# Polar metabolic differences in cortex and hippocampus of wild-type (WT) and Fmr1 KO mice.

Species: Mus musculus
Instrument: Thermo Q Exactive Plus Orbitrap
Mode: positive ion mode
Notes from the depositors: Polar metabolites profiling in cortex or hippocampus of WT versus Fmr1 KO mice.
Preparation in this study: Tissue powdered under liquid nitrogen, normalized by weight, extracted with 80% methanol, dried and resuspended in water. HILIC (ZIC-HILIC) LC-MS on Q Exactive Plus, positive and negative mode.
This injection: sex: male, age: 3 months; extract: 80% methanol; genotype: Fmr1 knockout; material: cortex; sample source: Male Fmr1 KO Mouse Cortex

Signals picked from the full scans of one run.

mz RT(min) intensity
268.145 4.33 3.1e5
144.138 4.33 1.2e5
481.187 4.33 8.2e4
371.081 4.35 3.2e5
495.200 4.35 2.7e5
172.097 4.35 1.5e5
284.961 4.35 1.1e5
189.123 4.35 1.1e5
136.070 4.35 9.6e4
194.085 4.38 5.7e5
168.069 4.38 2.8e5
292.103 4.38 1.1e5
159.157 4.38 9.4e4
245.118 4.38 8.6e4
83.086 4.38 8.4e4
141.091 4.38 8.0e4
188.130 4.38 8.0e4
157.097 4.38 5.9e4
119.086 4.40 5.8e5
219.134 4.40 1.7e5
148.043 4.40 1.4e5
279.101 4.40 1.2e5
92.058 4.40 6.0e4
116.034 4.40 5.4e4
160.043 4.40 4.7e4
101.116 4.40 4.5e4
73.077 4.43 1.5e5
174.022 4.43 1.2e5
235.012 4.43 8.4e4
213.030 4.43 8.2e4
264.082 4.43 8.0e4
145.133 4.43 6.7e4
179.130 4.43 5.7e4
215.102 4.43 3.8e4
126.066 4.45 5.1e5
172.112 4.45 3.7e5
278.038 4.45 2.6e5
136.067 4.45 2.4e5
271.092 4.45 1.6e5
435.166 4.45 1.4e5
124.076 4.45 9.6e4
136.045 4.45 7.4e4
232.169 4.45 7.1e4
76.022 4.45 6.1e4
136.051 4.45 5.3e4
136.087 4.45 4.4e4
146.980 4.47 5.2e5
176.038 4.47 3.1e5
136.056 4.47 2.4e5
103.956 4.47 1.7e5
313.176 4.47 1.1e5
242.113 4.47 8.9e4
323.095 4.47 6.8e4
228.123 4.47 6.7e4
156.138 4.47 5.8e4
115.054 4.47 5.1e4
173.081 4.47 4.3e4
210.028 4.47 3.9e4
217.118 4.50 2.0e5
89.060 4.50 8.8e4
159.065 4.50 6.2e4
217.107 4.50 5.2e4
180.102 4.50 5.2e4
230.139 4.52 1.7e5
324.092 4.52 1.6e5
114.061 4.52 1.4e5
277.199 4.52 1.0e5
286.958 4.52 9.3e4
111.056 4.52 8.9e4
109.101 4.52 7.9e4
146.027 4.52 7.7e4
199.169 4.52 7.3e4
97.065 4.52 5.9e4
138.062 4.52 5.0e4
233.059 4.55 1.0e5
167.045 4.55 8.6e4
107.071 4.55 8.5e4
383.217 4.55 7.9e4
136.049 4.55 6.5e4
165.139 4.55 5.6e4
355.172 4.55 5.3e4
182.009 4.55 5.1e4
186.124 4.55 4.4e4
95.061 4.57 5.6e5
251.069 4.57 3.6e5
157.170 4.57 2.8e5
258.074 4.57 2.5e5
243.103 4.57 2.1e5
221.116 4.57 1.7e5
284.331 4.57 7.3e4
246.114 4.59 2.8e5
369.149 4.59 1.1e5
174.112 4.59 8.6e4
146.081 4.59 8.5e4
106.087 4.59 4.4e4
220.129 4.62 2.3e5
114.055 4.62 1.8e5
253.216 4.62 4.5e4
700.801 4.64 1.1e5
193.122 4.64 8.4e4
220.103 4.64 8.4e4
86.006 4.64 7.1e4
160.097 4.64 6.1e4
74.072 4.67 2.5e5
115.087 4.67 2.1e5
136.048 4.67 1.7e5
152.022 4.67 1.0e5
333.177 4.67 7.6e4
183.149 4.67 7.5e4
176.092 4.67 7.4e4
127.087 4.67 6.7e4
123.081 4.67 6.5e4
211.200 4.67 6.4e4
200.092 4.67 5.7e4
170.118 4.67 5.6e4
172.133 4.67 5.1e4
215.139 4.69 1.9e5
166.081 4.69 1.9e5
72.045 4.69 1.0e5
373.321 4.69 9.6e4
156.102 4.69 8.4e4
83.050 4.69 6.6e4
192.138 4.69 5.6e4
118.123 4.69 5.5e4
245.149 4.71 4.8e5
90.055 4.71 4.5e5
227.125 4.71 3.9e5
186.076 4.71 1.0e5
300.278 4.71 8.7e4
100.040 4.71 6.8e4
191.164 4.71 4.3e4
115.063 4.74 4.3e5
114.071 4.74 3.0e5
132.066 4.74 2.6e5
114.070 4.74 2.2e5
325.154 4.74 1.5e5
114.072 4.74 1.0e5
85.029 4.74 1.0e5
235.075 4.74 1.0e5
289.025 4.74 7.3e4
105.070 4.74 6.5e4
86.072 4.74 6.1e4
192.102 4.74 5.9e4
81.070 4.74 4.7e4
114.091 4.76 5.7e5
144.066 4.76 5.3e5
210.050 4.76 2.4e5
226.082 4.76 2.0e5
227.139 4.76 1.5e5
178.053 4.76 1.5e5
109.076 4.76 7.7e4
275.075 4.76 6.5e4
284.160 4.76 6.3e4
297.242 4.76 5.2e4
180.102 4.76 5.1e4
113.071 4.76 4.7e4
137.107 4.79 4.5e5
172.112 4.79 4.1e5
183.186 4.79 3.9e5
103.956 4.79 3.5e5
198.128 4.79 2.1e5
125.107 4.79 2.0e5
159.075 4.79 1.5e5
237.164 4.79 1.5e5
101.108 4.79 1.2e5
182.190 4.79 1.1e5
112.087 4.79 1.1e5
256.263 4.79 1.1e5
99.092 4.79 1.1e5
127.123 4.79 1.0e5
168.090 4.79 1.0e5
117.102 4.79 9.6e4
108.081 4.79 8.4e4
138.103 4.79 7.3e4
346.160 4.79 7.2e4
144.081 4.79 7.0e4
478.146 4.79 7.0e4
98.060 4.79 6.9e4
286.238 4.79 6.2e4
208.133 4.79 6.0e4
273.051 4.81 2.3e5
193.095 4.81 1.6e5
454.119 4.81 1.5e5
227.970 4.81 1.4e5
203.103 4.81 9.4e4
261.121 4.81 8.7e4
156.077 4.81 8.5e4
182.048 4.81 7.7e4
190.086 4.81 7.1e4
226.024 4.81 7.0e4
700.657 4.81 6.6e4
175.131 4.81 6.2e4
242.152 4.81 4.8e4
166.123 4.81 4.5e4
131.049 4.83 3.5e5
211.996 4.83 2.0e5
126.022 4.83 1.3e5
121.078 4.83 9.5e4
154.086 4.83 6.8e4
204.087 4.83 6.4e4
283.032 4.83 6.1e4
324.217 4.83 5.7e4
138.055 4.86 3.7e5
107.049 4.86 2.7e5
181.053 4.86 2.2e5
298.114 4.86 1.7e5
114.038 4.86 1.3e5
231.170 4.86 1.3e5
93.070 4.86 1.0e5
368.142 4.86 1.0e5
167.084 4.86 9.9e4
163.042 4.86 8.8e4
149.060 4.88 3.7e5
142.069 4.88 3.1e5
215.048 4.88 2.0e5
456.065 4.88 1.9e5
271.143 4.88 1.6e5
159.085 4.88 1.4e5
255.145 4.88 1.0e5
952.938 4.88 7.6e4
102.047 4.88 7.6e4
96.008 4.88 6.3e4
479.052 4.88 5.9e4
199.169 4.88 5.7e4
119.073 4.88 4.9e4
132.102 4.91 5.4e5
267.059 4.91 4.1e5
245.077 4.91 2.4e5
276.180 4.91 2.3e5
166.094 4.91 1.5e5
688.155 4.91 1.5e5
308.091 4.91 1.5e5
519.114 4.91 1.3e5
239.970 4.91 1.3e5
190.014 4.91 1.3e5
884.801 4.91 1.1e5
449.009 4.91 9.7e4
246.145 4.91 9.4e4
283.129 4.91 8.3e4
96.064 4.91 6.7e4
118.091 4.91 6.6e4
200.128 4.91 5.8e4
116.062 4.91 5.6e4
468.066 4.96 2.7e5
213.094 4.96 1.3e5
371.032 4.96 1.1e5
825.815 4.96 9.9e4
338.341 4.96 7.7e4
484.039 4.96 6.1e4
253.216 4.96 5.9e4
171.109 4.96 4.6e4
210.113 4.96 4.2e4
190.107 4.98 3.7e5
202.014 4.98 3.6e5
302.125 4.98 3.0e5
301.139 4.98 1.7e5
533.110 4.98 1.4e5
269.074 4.98 1.2e5
152.038 4.98 8.4e4
374.105 4.98 7.0e4
92.037 5.00 4.7e5
289.040 5.00 2.0e5
223.996 5.00 1.8e5
887.801 5.00 9.6e4
446.084 5.00 6.7e4
181.032 5.00 5.8e4
115.050 5.00 5.5e4
115.095 5.00 5.1e4
119.086 5.03 4.9e5
140.071 5.03 1.1e5
112.076 5.03 1.1e5
400.243 5.03 5.9e4
115.123 5.05 4.1e5
111.044 5.05 1.2e5
305.015 5.05 7.0e4
133.101 5.08 6.7e4
240.109 5.10 1.8e5
825.883 5.10 1.4e5
156.138 5.10 9.0e4
193.122 5.10 8.7e4
362.085 5.10 7.1e4
189.073 5.10 6.8e4
85.029 5.12 4.9e5
103.956 5.12 3.2e5
113.060 5.12 1.0e5
428.275 5.12 9.4e4
97.992 5.12 5.6e4
137.062 5.15 2.6e5
330.059 5.15 1.5e5
137.031 5.15 1.3e5
148.102 5.15 1.2e5
316.284 5.15 9.2e4
122.035 5.15 9.1e4
120.019 5.15 8.4e4
82.014 5.15 7.7e4
95.024 5.15 6.8e4
314.269 5.15 5.2e4
139.098 5.17 4.2e5
210.196 5.17 4.2e5
263.168 5.17 3.9e5
127.123 5.17 2.0e5
283.140 5.17 1.8e5
139.061 5.17 1.7e5
94.040 5.17 1.7e5
120.102 5.17 1.5e5
280.162 5.17 1.2e5
172.170 5.17 1.0e5
364.136 5.17 6.4e4
110.035 5.20 4.4e5
228.098 5.20 4.2e5
284.135 5.20 3.4e5
98.097 5.20 2.3e5
157.134 5.20 2.2e5
273.084 5.20 2.0e5
455.188 5.20 1.3e5
120.066 5.20 1.2e5
233.113 5.20 1.0e5
401.250 5.20 9.2e4
213.138 5.20 8.7e4
110.060 5.20 8.7e4
208.098 5.20 7.5e4
142.123 5.20 7.1e4
163.075 5.20 6.8e4
119.035 5.22 5.6e5
884.657 5.22 1.4e5
164.038 5.22 1.2e5
83.050 5.22 7.2e4
232.064 5.22 6.4e4
137.053 5.24 4.4e5
137.029 5.24 2.1e5
137.035 5.24 2.1e5
149.103 5.24 8.5e4
222.112 5.24 8.2e4
99.092 5.24 7.2e4
137.107 5.27 3.5e5
181.010 5.27 2.6e5
148.103 5.27 2.1e5
122.097 5.27 1.3e5
143.154 5.27 1.2e5
128.954 5.27 1.0e5
105.074 5.27 8.7e4
149.094 5.27 8.5e4
196.181 5.27 7.9e4
133.105 5.29 5.7e5
172.112 5.29 5.5e5
243.185 5.29 4.5e5
152.071 5.29 3.4e5
169.097 5.29 3.0e5
137.038 5.29 2.4e5
183.185 5.29 2.2e5
131.064 5.29 2.0e5
133.076 5.29 1.7e5
148.091 5.29 1.4e5
103.095 5.29 1.4e5
160.025 5.29 1.3e5
123.041 5.29 1.2e5
172.133 5.29 7.8e4
174.076 5.31 1.7e5
269.124 5.31 1.1e5
258.108 5.31 1.1e5
83.086 5.31 8.6e4
147.065 5.31 8.0e4
176.066 5.34 1.5e5
188.092 5.34 8.3e4
279.093 5.36 5.6e5
714.422 5.36 2.1e5
328.096 5.36 1.4e5
120.090 5.36 7.0e4
188.129 5.36 5.7e4
126.066 5.39 1.8e5
118.082 5.39 1.3e5
182.165 5.41 3.6e5
243.170 5.41 3.1e5
652.429 5.41 2.4e5
156.150 5.41 6.0e4
714.232 5.43 2.1e5
171.138 5.46 9.3e4
373.321 5.46 8.5e4
96.081 5.48 4.0e5
204.108 5.48 3.3e5
714.470 5.48 2.3e5
243.185 5.48 1.8e5
172.112 5.48 1.8e5
204.029 5.48 1.5e5
271.143 5.48 7.6e4
211.200 5.48 6.7e4
316.285 5.48 5.7e4
204.104 5.50 3.4e5
204.091 5.50 3.2e5
241.079 5.50 2.1e5
207.130 5.50 2.0e5
749.894 5.50 1.9e5
204.218 5.50 1.7e5
178.036 5.50 6.8e4
113.071 5.50 6.0e4
204.110 5.53 5.5e5
204.139 5.53 3.8e5
204.154 5.53 3.2e5
151.096 5.53 1.0e5
186.113 5.55 1.1e5
